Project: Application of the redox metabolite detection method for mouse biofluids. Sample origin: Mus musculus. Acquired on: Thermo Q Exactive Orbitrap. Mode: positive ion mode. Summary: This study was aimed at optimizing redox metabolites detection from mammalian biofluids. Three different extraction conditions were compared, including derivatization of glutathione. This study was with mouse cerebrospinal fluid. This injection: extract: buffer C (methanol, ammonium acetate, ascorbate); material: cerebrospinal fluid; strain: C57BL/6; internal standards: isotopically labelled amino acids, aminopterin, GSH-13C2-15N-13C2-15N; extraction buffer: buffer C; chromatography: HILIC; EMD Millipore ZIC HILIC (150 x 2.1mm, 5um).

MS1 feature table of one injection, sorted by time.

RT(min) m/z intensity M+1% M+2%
17.97 394.352 1.7e4 - -
17.97 155.154 1.4e4 - -
17.99 280.983 4.4e4 - -
17.99 230.175 2.4e4 - -
17.99 152.071 2.0e4 - -
17.99 117.139 1.8e4 - -
17.99 208.133 1.7e4 - -
17.99 153.066 1.5e4 - -
17.99 103.131 1.3e4 - -
17.99 126.102 1.3e4 - -
18.02 156.149 3.7e4 - -
18.02 74.099 3.2e4 - -
18.02 115.075 2.6e4 - -
18.02 101.071 2.4e4 - -
18.02 91.054 2.0e4 - -
18.02 380.241 1.9e4 - -
18.02 187.144 1.8e4 - -
18.02 116.053 1.6e4 - -
18.02 141.102 1.5e4 - -
18.02 203.143 1.5e4 - -
18.02 439.220 1.2e4 - -
18.04 121.101 2.3e4 - -
18.04 213.185 2.2e4 - -
18.04 335.944 1.9e4 - -
18.04 210.112 1.8e4 - -
18.04 166.086 1.3e4 - -
18.07 151.075 2.3e4 - -
18.07 159.065 2.3e4 - -
18.07 164.136 1.7e4 - -
18.07 468.389 1.6e4 - -
18.07 156.077 1.6e4 - -
18.07 239.102 1.6e4 - -
18.07 244.932 1.5e4 - -
18.07 170.129 1.4e4 - -
18.07 103.956 1.3e4 - -
18.09 257.967 5.8e4 - -
18.09 322.295 2.3e4 - -
18.09 294.206 2.0e4 - -
18.09 140.959 1.8e4 - -
18.09 113.071 1.4e4 - -
18.12 137.025 1.9e4 - -
18.12 251.046 1.9e4 - -
18.12 87.044 1.9e4 - -
18.12 117.102 1.8e4 - -
18.12 145.122 1.8e4 - -
18.12 166.064 1.7e4 - -
18.12 424.362 1.5e4 - -
18.15 125.038 2.5e4 - -
18.15 99.055 1.9e4 - -
18.15 277.957 1.8e4 - -
18.15 96.044 1.7e4 - -
18.15 166.046 1.7e4 - -
18.15 417.237 1.6e4 - -
18.15 143.070 1.3e4 - -
18.17 173.117 2.5e4 - -
18.17 476.198 1.7e4 - -
18.17 136.076 1.6e4 - -
18.17 232.042 1.6e4 - -
18.20 139.018 8.0e4 - -
18.20 492.404 2.3e4 - -
18.20 197.117 1.9e4 - -
18.20 499.204 1.7e4 - -
18.20 338.894 1.6e4 - -
18.20 415.211 1.6e4 - -
18.20 138.103 1.6e4 - -
18.20 126.091 1.6e4 - -
18.20 214.939 1.4e4 - -
18.22 405.299 2.1e4 - -
18.22 144.043 2.0e4 - -
18.22 359.922 1.9e4 - -
18.22 256.933 1.9e4 - -
18.22 327.077 1.7e4 - -
18.22 150.091 1.5e4 - -
18.22 155.081 1.4e4 - -
18.22 141.102 1.2e4 - -
18.25 141.066 2.2e4 - -
18.25 189.148 2.2e4 - -
18.27 184.133 1.7e4 - -
18.27 219.971 1.6e4 - -
18.27 200.172 1.5e4 - -
18.27 91.054 1.5e4 - -
18.27 116.016 1.2e4 - -
18.30 221.017 3.5e4 - -
18.30 89.107 2.2e4 - -
18.30 148.025 2.0e4 - -
18.30 339.131 1.6e4 - -
18.30 131.118 1.3e4 - -
18.30 284.149 1.2e4 - -
18.32 125.038 2.8e4 - -
18.32 118.068 2.4e4 - -
18.32 254.175 2.0e4 - -
18.32 191.128 2.0e4 - -
18.35 126.055 3.1e4 - -
18.35 297.925 2.6e4 - -
18.35 127.050 2.1e4 - -
18.35 309.227 1.9e4 - -
18.35 314.146 1.8e4 - -
18.35 139.120 1.2e4 - -
18.37 256.983 4.5e4 - -
18.37 188.129 2.3e4 - -
